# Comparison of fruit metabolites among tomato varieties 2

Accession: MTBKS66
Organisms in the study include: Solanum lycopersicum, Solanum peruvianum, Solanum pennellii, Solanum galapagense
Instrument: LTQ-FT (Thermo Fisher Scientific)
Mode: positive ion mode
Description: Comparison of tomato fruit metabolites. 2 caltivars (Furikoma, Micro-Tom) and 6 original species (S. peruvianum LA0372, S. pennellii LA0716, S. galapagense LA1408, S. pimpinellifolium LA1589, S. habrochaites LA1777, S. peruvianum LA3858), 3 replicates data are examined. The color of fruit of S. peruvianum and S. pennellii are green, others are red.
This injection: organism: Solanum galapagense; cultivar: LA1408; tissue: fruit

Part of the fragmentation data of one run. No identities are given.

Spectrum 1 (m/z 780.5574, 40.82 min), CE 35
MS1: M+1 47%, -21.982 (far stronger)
high (over 40%): 721.3551 | mid (10 to 40%): 597.4409 | low (up to 10%): 308.1616; 492.3022; 502.4408; 506.4954; 518.5579; 519.7579; 520.3725; 697.3638; 763.9958; 768.5395

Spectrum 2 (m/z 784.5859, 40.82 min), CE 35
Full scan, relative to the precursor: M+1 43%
high (over 40%): 502.1262; 504.4009; 548.0765; 682.7327; 754.1190; 766.6802 | mid (10 to 40%): 313.3882; 485.7991; 520.1621; 540.4594; 591.5703; 643.4307; 702.1586; 715.8621; 742.8280; 748.4102 | low (up to 10%): 492.7794; 521.5647; 599.2585; 653.3232; 767.4874

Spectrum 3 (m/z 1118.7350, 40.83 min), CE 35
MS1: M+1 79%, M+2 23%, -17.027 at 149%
high (over 40%): 1020.5391; 1100.3782 | mid (10 to 40%): 353.2018; 360.0436; 430.0221; 556.2533; 609.3018; 648.2967; 724.3169; 874.5376; 1014.7699 | low (up to 10%): 795.6380

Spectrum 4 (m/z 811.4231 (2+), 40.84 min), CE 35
high (over 40%): 680.2138; 736.7499 | mid (10 to 40%): 681.0145; 722.8005; 737.5004; 788.3167; 1165.6239 | low (up to 10%): 666.2305; 723.5444; 728.1212; 788.9974; 793.6550; 794.4962; 1065.3860; 1066.4397; 1164.6548; 1166.5641; 1222.5354

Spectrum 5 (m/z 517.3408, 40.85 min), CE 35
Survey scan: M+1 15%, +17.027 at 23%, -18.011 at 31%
high (over 40%): 253.0883; 499.3224 | mid (10 to 40%): 337.1157; 352.0910; 427.0075; 481.2784 | low (up to 10%): 300.9336; 319.2520; 355.3788; 365.1400; 366.4151; 407.1956; 411.3972; 457.2565; 472.0598; 476.0956; 481.9478; 485.5157; 489.3859; 492.8099; 498.0934; 500.3541

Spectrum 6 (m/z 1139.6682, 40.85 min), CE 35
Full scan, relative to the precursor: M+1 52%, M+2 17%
high (over 40%): 1081.5386 | mid (10 to 40%): 1121.5758 | low (up to 10%): 1010.5193

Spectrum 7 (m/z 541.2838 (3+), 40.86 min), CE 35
high (over 40%): 736.5750 | mid (10 to 40%): 491.3629 | low (up to 10%): 509.7231; 525.8007; 680.1046

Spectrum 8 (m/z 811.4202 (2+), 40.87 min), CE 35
high (over 40%): 680.2262; 736.8178 | mid (10 to 40%): 666.1817; 680.9490; 723.0266; 737.5406; 788.5395; 1165.5673 | low (up to 10%): 671.7554; 727.9505; 793.3451; 794.0257; 994.3135; 1065.3651; 1066.4783; 1164.5780; 1166.5486; 1221.5642; 1222.5118

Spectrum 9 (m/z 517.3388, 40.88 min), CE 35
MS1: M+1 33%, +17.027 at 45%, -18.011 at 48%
high (over 40%): 499.1600 | mid (10 to 40%): 253.1296; 355.3098; 407.2386; 421.2295; 449.7194; 481.2683 | low (up to 10%): 221.1967; 233.2048; 251.2879; 253.9868; 261.1016; 269.1709; 331.3616; 337.3135; 351.1918; 360.6857; 379.3304; 417.8005; 427.7507; 435.3201; 445.7450; 457.5077; 461.0683; 470.6942; 485.3774; 500.5777; 502.5029

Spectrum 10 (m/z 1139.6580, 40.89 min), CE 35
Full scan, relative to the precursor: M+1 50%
high (over 40%): 1081.5359; 1121.5519 | low (up to 10%): 1010.5826; 1082.5387

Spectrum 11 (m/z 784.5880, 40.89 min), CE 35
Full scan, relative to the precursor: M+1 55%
high (over 40%): 414.0671; 478.8455; 502.5764; 520.3125; 599.5303; 601.4253; 702.9221; 752.0602; 766.3083 | mid (10 to 40%): 476.2622; 504.7100; 522.4131; 548.3809; 615.0755; 622.2924; 643.3948; 666.3401; 667.6129; 686.6082; 728.4470; 767.0461 | low (up to 10%): 331.1117; 443.4704; 478.1831; 500.1920; 602.4351; 724.4346; 725.3344

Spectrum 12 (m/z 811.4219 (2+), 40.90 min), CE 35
high (over 40%): 736.9297 | mid (10 to 40%): 680.4520; 723.0153; 788.5527; 1165.5305 | low (up to 10%): 666.1996; 666.8871; 679.7425; 728.3630; 737.9638; 793.6149; 801.9662; 995.5136; 1065.4983; 1066.5645; 1164.5989; 1166.5126; 1221.8159; 1222.5924
